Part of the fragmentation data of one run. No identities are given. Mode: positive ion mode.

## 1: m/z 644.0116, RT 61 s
strong (>30%): 644.0141 602.0302
medium (5-30%): 517.9976 603.0129 136.9210 639.8809 119.0878 475.9888 566.7188 310.9753

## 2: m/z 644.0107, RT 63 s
strong (>30%): 644.0192 602.0192
medium (5-30%): 539.9808 619.9504 504.9628 501.8959 582.0105 603.0455 291.9677 189.9620

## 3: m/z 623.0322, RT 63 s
strong (>30%): 540.0065 623.0328 477.9883 558.0169
medium (5-30%): 475.9951 393.9692 455.9893 415.9699 331.9539 541.0112

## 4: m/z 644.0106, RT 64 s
strong (>30%): 644.0122 602.0272
medium (5-30%): 603.0291 191.9582 562.0029 351.9555 455.9783 582.0297 330.9387 393.9635

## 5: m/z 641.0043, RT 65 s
strong (>30%): 602.0221
medium (5-30%): 640.9982 603.0255 582.0172 633.0260 125.9889 300.9874 630.9990 181.8525 557.0911

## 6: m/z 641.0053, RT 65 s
strong (>30%): 602.0213
medium (5-30%): 641.0047 603.0255 582.0150 540.0034 601.9480
weak (<5%): 392.9051 478.9741 393.9977 99.9930

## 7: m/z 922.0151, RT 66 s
strong (>30%): 922.0060
weak (<5%): 175.0315 644.0102 319.0747 692.7786 729.8998 297.0218 297.9286 578.9452

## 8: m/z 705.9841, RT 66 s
strong (>30%): 644.0105 602.0189
medium (5-30%): 705.9774 645.0090 685.9851 622.0045 132.0096 646.0343 678.9840
weak (<5%): 439.0337

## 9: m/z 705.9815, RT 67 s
strong (>30%): 644.0143 705.9886
medium (5-30%): 602.0223 645.0188 603.0182 685.9948 582.0092 685.9655 331.2164 577.1457

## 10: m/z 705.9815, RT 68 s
strong (>30%): 644.0101 602.0258 705.9828
medium (5-30%): 645.0191 582.0082 603.0122 685.9814 623.0201 515.9323 521.0012

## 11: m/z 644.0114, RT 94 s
strong (>30%): 644.0192 602.0231
medium (5-30%): 603.0374 582.0096 541.9948 517.9942 640.9858 436.0033 619.9491 540.0162

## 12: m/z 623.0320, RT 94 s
strong (>30%): 623.0312 540.0052 477.9889 558.0161
medium (5-30%): 393.9690 475.9941 455.9873 413.9748 541.0070 415.9706

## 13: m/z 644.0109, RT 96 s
strong (>30%): 644.0131 602.0226
medium (5-30%): 582.0170 518.0118 603.0405 456.0025 603.0090 617.9648 517.9583 329.9576

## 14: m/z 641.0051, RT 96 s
strong (>30%): 602.0262
medium (5-30%): 603.0267 540.0016 582.0158 520.0046 456.0020 637.9661
weak (<5%): 294.9848 634.0184 539.0009

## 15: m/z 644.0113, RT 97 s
strong (>30%): 644.0093 602.0194
medium (5-30%): 582.0190 639.9738 603.0388 455.9848 604.0437 521.9966 562.0130 274.9253

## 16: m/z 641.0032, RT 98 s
strong (>30%): 602.0224
medium (5-30%): 640.9999 603.0240 520.0148 538.0095 602.9224
weak (<5%): 540.0135 622.0206 373.9688 497.8103

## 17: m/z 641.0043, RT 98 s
strong (>30%): 602.0209
medium (5-30%): 640.9998 603.0289 582.0156 540.0062 518.0082 538.0016 541.0151 562.0027
weak (<5%): 142.0024

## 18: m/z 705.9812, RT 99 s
strong (>30%): 644.0093 705.9887 602.0222
medium (5-30%): 645.0101 685.9728 582.0271 538.0197 603.0142
weak (<5%): 665.9807 644.9320

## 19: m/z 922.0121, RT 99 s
strong (>30%): 922.0167
medium (5-30%): 644.0068 789.9784 248.8737 292.8992 301.1343 323.9785 780.7484 622.0267 697.8361

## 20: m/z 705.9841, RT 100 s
strong (>30%): 644.0162 602.0255
medium (5-30%): 705.9803 685.9717 645.0176 582.0257 603.0252
weak (<5%): 622.0120 515.0112 644.9768

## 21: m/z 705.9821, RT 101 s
strong (>30%): 644.0070 602.0245 705.9816
medium (5-30%): 540.0054 645.0109 685.9676 643.4302 603.0265
weak (<5%): 355.2390 509.9390

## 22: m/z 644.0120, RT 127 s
strong (>30%): 602.0239 644.0050
medium (5-30%): 582.0165 518.0078 603.0221 540.0022 604.0170 638.0016 539.9619 415.9728

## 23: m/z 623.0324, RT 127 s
strong (>30%): 623.0314 540.0052 477.9900 558.0175
medium (5-30%): 475.9940 455.9886 393.9705 415.9734 413.9769 541.0089

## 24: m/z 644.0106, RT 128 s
strong (>30%): 602.0226 644.0102
medium (5-30%): 540.0120 582.0143 455.9828 603.0127 476.0096 603.0530 248.9818 517.9785

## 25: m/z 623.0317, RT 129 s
strong (>30%): 540.0050 623.0311 477.9879 558.0169
medium (5-30%): 475.9936 455.9882 393.9704 413.9769 415.9723 541.0099

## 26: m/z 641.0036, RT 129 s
strong (>30%): 602.0237
medium (5-30%): 641.0096 603.0192 582.0240 637.9808 538.0050 540.0048
weak (<5%): 456.0165 206.9962 600.1357

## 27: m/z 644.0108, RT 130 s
strong (>30%): 602.0248 644.0090
medium (5-30%): 603.0208 393.9663 517.9956 637.9719 538.0020 563.0103 371.9874 539.9987

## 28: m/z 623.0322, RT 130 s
strong (>30%): 623.0317 540.0056 477.9883 558.0174
medium (5-30%): 475.9930 393.9704 455.9874 415.9713 413.9778 541.0099

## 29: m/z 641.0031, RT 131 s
strong (>30%): 602.0256
medium (5-30%): 641.0061 540.0065 603.0339 582.0343 455.9781 350.9558
weak (<5%): 352.9480 519.9563 518.0070

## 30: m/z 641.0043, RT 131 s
strong (>30%): 602.0225
medium (5-30%): 603.0190 641.0102 582.0223 517.9913
weak (<5%): 355.2282 562.0235 373.9482 470.8610 539.9763

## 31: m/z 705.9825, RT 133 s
strong (>30%): 644.0137 602.0249 705.9777
medium (5-30%): 645.0178 582.0178 685.9719 622.0302 646.0117 209.0285
weak (<5%): 641.0333

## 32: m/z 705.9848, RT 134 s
strong (>30%): 644.0098
medium (5-30%): 602.0222 705.9843 645.0564 622.0296 685.9712 603.0278 518.0100 604.0385
weak (<5%): 645.0108

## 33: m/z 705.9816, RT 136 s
strong (>30%): 644.0097 705.9770
medium (5-30%): 602.0206 645.0118 622.0625 538.0148 357.2057 646.0305
weak (<5%): 603.0483 354.9197

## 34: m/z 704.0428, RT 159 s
strong (>30%): 644.0080 602.0253
medium (5-30%): 645.0038 337.2050 393.9611 582.0323 659.9699 637.9842 623.0679 270.0000

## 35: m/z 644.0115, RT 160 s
strong (>30%): 602.0276 644.0140
medium (5-30%): 603.0219 582.0159 518.0046 540.0076 637.9836 639.9758 622.0048 640.9851

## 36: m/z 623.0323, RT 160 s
strong (>30%): 540.0063 623.0316 477.9883
medium (5-30%): 558.0162 475.9936 393.9706 455.9876 413.9763 331.9544 415.9736

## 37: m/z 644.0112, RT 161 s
strong (>30%): 602.0217 644.0113
medium (5-30%): 518.0047 582.0077 637.9862 393.9735 639.9628 478.0006 562.0257 603.0411

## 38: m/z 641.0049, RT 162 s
strong (>30%): 602.0201
medium (5-30%): 603.0177
weak (<5%): 582.0217 527.1086 539.9988 290.9761 518.0392 541.9998 590.2985 199.0862

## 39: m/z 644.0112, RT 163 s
strong (>30%): 602.0234 644.0112
medium (5-30%): 619.9741 517.9942 582.0209 639.9656 540.0002 455.9780 603.0323 637.9708

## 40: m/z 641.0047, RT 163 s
strong (>30%): 602.0211
medium (5-30%): 603.0256 641.0036 455.9732 539.9979 582.0158 601.9388
weak (<5%): 542.0141 637.9643 563.0035

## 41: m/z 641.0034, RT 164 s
strong (>30%): 602.0247
medium (5-30%): 603.0289
weak (<5%): 538.0226 540.9969 604.0473 518.0001 617.7395 637.9692 339.8336 414.9572

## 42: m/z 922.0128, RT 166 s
strong (>30%): 922.0051
medium (5-30%): 260.9025 319.0624 677.9838 676.3732
weak (<5%): 322.2371 839.5414 696.6079 763.8245

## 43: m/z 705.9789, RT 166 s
strong (>30%): 644.0121
medium (5-30%): 602.0206 645.0090 622.0196 582.0144 603.0006 685.9754 659.9688 120.9883 507.9027

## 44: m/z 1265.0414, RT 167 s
strong (>30%): 644.0131
medium (5-30%): 645.0150 643.9327 977.8867 638.7809 174.0834 869.6429 588.7763 1098.4983 659.6985

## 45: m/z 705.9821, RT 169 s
strong (>30%): 644.0125 602.0259
medium (5-30%): 705.9805 645.0128 582.0006 685.9883 134.9993 603.0285 666.9752 348.9601

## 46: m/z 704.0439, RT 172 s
strong (>30%): 644.0085 602.0190
medium (5-30%): 645.0130 685.9734 582.0073 677.9814 542.0124 622.0211 350.9900 637.9672

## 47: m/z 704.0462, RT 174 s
strong (>30%): 644.0143 602.0288
medium (5-30%): 645.0201 646.0222 581.9991 622.0178 219.0158 337.1923 665.9639 510.8255

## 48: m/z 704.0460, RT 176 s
strong (>30%): 644.0092
medium (5-30%): 602.0225 582.0208 645.0101 518.0001 442.8638 697.9772 622.0143 350.9328
weak (<5%): 669.7113

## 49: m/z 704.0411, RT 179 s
strong (>30%): 644.0098
medium (5-30%): 602.0151 645.0234 622.0303 685.9837 582.0165 605.4006 520.0045 355.2331 454.0013

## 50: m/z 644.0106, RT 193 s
strong (>30%): 602.0234 644.0080
medium (5-30%): 603.0281 540.0055 541.9992 518.0081 562.0035 519.9983 455.9839 538.0008

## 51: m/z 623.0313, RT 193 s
strong (>30%): 623.0315 540.0057 477.9889 558.0164
medium (5-30%): 475.9921 393.9698 455.9865 413.9755 415.9694 541.0094

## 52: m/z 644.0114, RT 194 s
strong (>30%): 602.0252 644.0109
medium (5-30%): 603.0246 582.0299 517.9943 639.9857 601.9536 637.9655 583.0317 455.9981

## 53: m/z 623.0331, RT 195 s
strong (>30%): 623.0330 540.0065 477.9899 558.0175
medium (5-30%): 475.9933 393.9702 455.9881 413.9782 541.0104 415.9720

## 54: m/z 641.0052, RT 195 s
strong (>30%): 602.0222
medium (5-30%): 603.0269 641.0035 582.0338 540.0087 562.0048 637.9667 477.9882 517.9980 542.0133

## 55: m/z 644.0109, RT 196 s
strong (>30%): 602.0243 644.0118
medium (5-30%): 518.0076 562.0092 603.0139 539.9990 520.0018 331.9552 147.0130 309.9492

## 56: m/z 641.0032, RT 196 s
strong (>30%): 602.0235
medium (5-30%): 603.0174 641.0095 582.0267 517.9977 254.9261 457.9931 455.9873
weak (<5%): 292.9446 540.0103

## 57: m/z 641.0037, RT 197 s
strong (>30%): 602.0231
medium (5-30%): 640.9999 603.0236 582.0095 622.0319
weak (<5%): 318.9866 455.9865 540.0091 393.9821 337.2056

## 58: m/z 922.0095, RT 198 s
strong (>30%): 922.0063
medium (5-30%): 622.0309 305.1823 644.0201 786.6659 678.0011
weak (<5%): 336.9063 286.8780 299.1291 619.0046

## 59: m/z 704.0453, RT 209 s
strong (>30%): 644.0154
medium (5-30%): 602.0207 644.9999 622.0089 113.9950 370.8248 677.9864 261.0339 288.9323 204.9747

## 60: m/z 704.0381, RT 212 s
strong (>30%): 644.0140
medium (5-30%): 602.0273 645.0145 582.0096 685.9661 558.0409 445.2650 592.9382 296.8313 504.1210

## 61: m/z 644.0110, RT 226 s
strong (>30%): 602.0222 644.0112
medium (5-30%): 603.0231 582.0181 540.0139 639.9724 455.9922 562.0439 518.0121 538.0039

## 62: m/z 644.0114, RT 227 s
strong (>30%): 602.0211 644.0065
medium (5-30%): 518.0021 639.9835 582.0071 562.0149 603.0394 540.0021 637.9749 247.9317

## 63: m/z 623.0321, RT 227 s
strong (>30%): 623.0322 540.0063 477.9882 558.0172
medium (5-30%): 475.9930 393.9702 455.9864 413.9763 541.0101 415.9730

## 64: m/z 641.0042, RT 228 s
strong (>30%): 602.0291
medium (5-30%): 603.0245 641.0048 582.0162
weak (<5%): 352.0390 326.9980 337.2011 519.9850 298.8975 540.0170

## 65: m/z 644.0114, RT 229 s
strong (>30%): 602.0229 644.0136
medium (5-30%): 582.0168 603.0217 539.9934 269.9923 415.9734 617.9731 518.0020 561.9889

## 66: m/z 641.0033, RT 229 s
strong (>30%): 602.0217
medium (5-30%): 603.0258 641.0073 562.0094
weak (<5%): 540.0317 622.0057 175.0315 168.9633 473.0727 398.9914

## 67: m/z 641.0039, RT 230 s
strong (>30%): 602.0217
medium (5-30%): 641.0050 603.0141 540.0121 582.0049 601.8737 167.0250
weak (<5%): 625.3373 619.9543 317.9877

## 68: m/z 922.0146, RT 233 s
strong (>30%): 922.0112
medium (5-30%): 644.0070 477.9302 500.9442 756.8188 156.9485 176.9310 260.9973 484.9331 635.4295

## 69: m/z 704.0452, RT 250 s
strong (>30%): 644.0086
medium (5-30%): 645.0126 602.0165 582.0192 518.0093 308.9730 537.8335 527.2819 539.9976 623.0485

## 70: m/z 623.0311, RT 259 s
strong (>30%): 623.0305 540.0063 477.9889 558.0164
medium (5-30%): 475.9925 393.9697 455.9866 415.9712 413.9767 541.0092

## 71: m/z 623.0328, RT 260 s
strong (>30%): 623.0322 540.0052 477.9887
medium (5-30%): 558.0159 475.9936 393.9708 455.9853 415.9711 413.9771 541.0057

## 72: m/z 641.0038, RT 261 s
strong (>30%): 602.0231
medium (5-30%): 641.0011 603.0356 540.0185 582.0132
weak (<5%): 617.9600 287.9485 518.0208 197.0431 562.9651

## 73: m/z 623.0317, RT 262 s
strong (>30%): 623.0325 540.0066 477.9902 558.0172
medium (5-30%): 475.9941 393.9711 455.9892 413.9760 415.9715 331.9540

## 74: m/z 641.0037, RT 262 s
strong (>30%): 602.0283
medium (5-30%): 603.0287 455.9940 582.0033 583.0206 290.9275 621.9303 328.0075 601.8815 333.9196

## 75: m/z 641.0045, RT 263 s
strong (>30%): 602.0229
medium (5-30%): 603.0057 641.0067 582.0123 604.0170
weak (<5%): 601.9506 249.0405 519.0053 353.9226 481.7957

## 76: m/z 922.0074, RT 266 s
strong (>30%): 922.0157
medium (5-30%): 643.9952 677.9780 301.1293 666.6331 506.8369 279.0582 138.9046 305.1656
weak (<5%): 606.0632

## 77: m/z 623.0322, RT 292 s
strong (>30%): 540.0063 623.0316 477.9894 558.0161
medium (5-30%): 475.9932 393.9688 455.9872 415.9702 413.9764 331.9536

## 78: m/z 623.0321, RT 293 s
strong (>30%): 540.0055 623.0311 477.9882 558.0156
medium (5-30%): 475.9925 393.9708 455.9868 415.9731 413.9760 331.9520

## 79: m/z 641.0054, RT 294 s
strong (>30%): 602.0183
medium (5-30%): 603.0306 477.9919 582.0080 464.8648 550.8359 572.9136 602.1422 540.0095 388.7917

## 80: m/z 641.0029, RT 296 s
strong (>30%): 602.0237
medium (5-30%): 640.9971 603.0329 540.0071 581.9905 307.9970 387.4658 495.9660 599.9534 400.9593

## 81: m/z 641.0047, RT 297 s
strong (>30%): 602.0245
medium (5-30%): 540.0261 641.0060 582.0214 603.0484 622.0209 148.1174 296.8528 155.0736 467.2029

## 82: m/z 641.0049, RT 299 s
strong (>30%): 602.0274
medium (5-30%): 641.0085 622.0231 517.9989 603.0325 604.0191 542.0131 637.9582 582.0176 156.9851

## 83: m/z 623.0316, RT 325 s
strong (>30%): 540.0060 623.0317 477.9883 558.0161
medium (5-30%): 393.9700 475.9943 455.9859 413.9770 415.9728 331.9537

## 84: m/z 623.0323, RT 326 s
strong (>30%): 540.0053 623.0314 477.9887 558.0165
medium (5-30%): 393.9698 475.9947 455.9873 413.9759 415.9719 541.0084

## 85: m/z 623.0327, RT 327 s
strong (>30%): 540.0048 623.0322 477.9901 558.0178
medium (5-30%): 393.9700 475.9944 455.9866 413.9759 415.9713 331.9546

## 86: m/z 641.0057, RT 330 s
strong (>30%): 602.0255
medium (5-30%): 603.0412 540.9946 641.0101 345.2383 539.9465 369.0663 528.1545 460.9888 254.9951

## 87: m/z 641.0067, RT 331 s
strong (>30%): 602.0239
medium (5-30%): 521.2468 248.9539 294.0239 534.7278 351.2074 537.1354 330.8380 455.9858 503.3391

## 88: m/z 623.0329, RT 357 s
strong (>30%): 540.0063 623.0325 477.9896 558.0172
medium (5-30%): 393.9708 475.9939 455.9853 413.9792 415.9731 331.9528

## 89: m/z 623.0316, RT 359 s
strong (>30%): 540.0062 623.0320 477.9884 558.0179
medium (5-30%): 393.9716 475.9940 455.9859 415.9724 413.9758 541.0071

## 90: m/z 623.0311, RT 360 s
strong (>30%): 540.0054 623.0322 477.9898 558.0154
medium (5-30%): 393.9709 455.9869 475.9938 415.9727 413.9754 331.9540

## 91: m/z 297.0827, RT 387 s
strong (>30%): 283.0292 281.0507
medium (5-30%): 284.0349 265.0240 266.9976 225.0457 282.0479 165.0530 177.0197 131.0853

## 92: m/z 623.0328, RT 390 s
strong (>30%): 540.0065 623.0339 477.9907 558.0180
medium (5-30%): 475.9936 393.9691 455.9877 413.9790 415.9732 331.9544

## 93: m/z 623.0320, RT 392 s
strong (>30%): 540.0065 623.0338 477.9879 558.0170
medium (5-30%): 393.9707 475.9926 455.9877 415.9746 413.9751 331.9513

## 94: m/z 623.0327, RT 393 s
strong (>30%): 540.0063 623.0328 477.9891 558.0172
medium (5-30%): 475.9944 393.9706 455.9869 413.9770 541.0099 415.9734

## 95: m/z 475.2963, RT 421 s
strong (>30%): 251.0487 307.1066 363.1695 308.1120
medium (5-30%): 252.0489 364.1753 114.0087 320.8697 302.9595 129.9818

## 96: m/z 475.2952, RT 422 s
strong (>30%): 251.0467 307.1096 363.1703
medium (5-30%): 364.1730 308.1104 252.0476 147.1179
weak (<5%): 269.0498 275.1335 267.2291

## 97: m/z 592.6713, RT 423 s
strong (>30%): 592.6710
medium (5-30%): 590.6533 340.3863 196.9231 291.2231 489.3042 333.1286 590.5540

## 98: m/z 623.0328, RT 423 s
strong (>30%): 540.0082 623.0345 477.9895 558.0192
medium (5-30%): 393.9720 475.9951 455.9891 413.9770 331.9545 415.9747

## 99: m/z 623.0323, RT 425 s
strong (>30%): 540.0063 623.0326 477.9898 558.0177
medium (5-30%): 393.9710 475.9941 455.9861 413.9775 415.9716 331.9547

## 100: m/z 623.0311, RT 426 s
strong (>30%): 540.0062 623.0316 477.9893 558.0159
medium (5-30%): 393.9712 475.9926 455.9866 413.9763 415.9727 541.0115

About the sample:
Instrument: maXis
Sample: method: C18 reversed phase, ESI positive, maXis Q-TOF; run type: blank
Title: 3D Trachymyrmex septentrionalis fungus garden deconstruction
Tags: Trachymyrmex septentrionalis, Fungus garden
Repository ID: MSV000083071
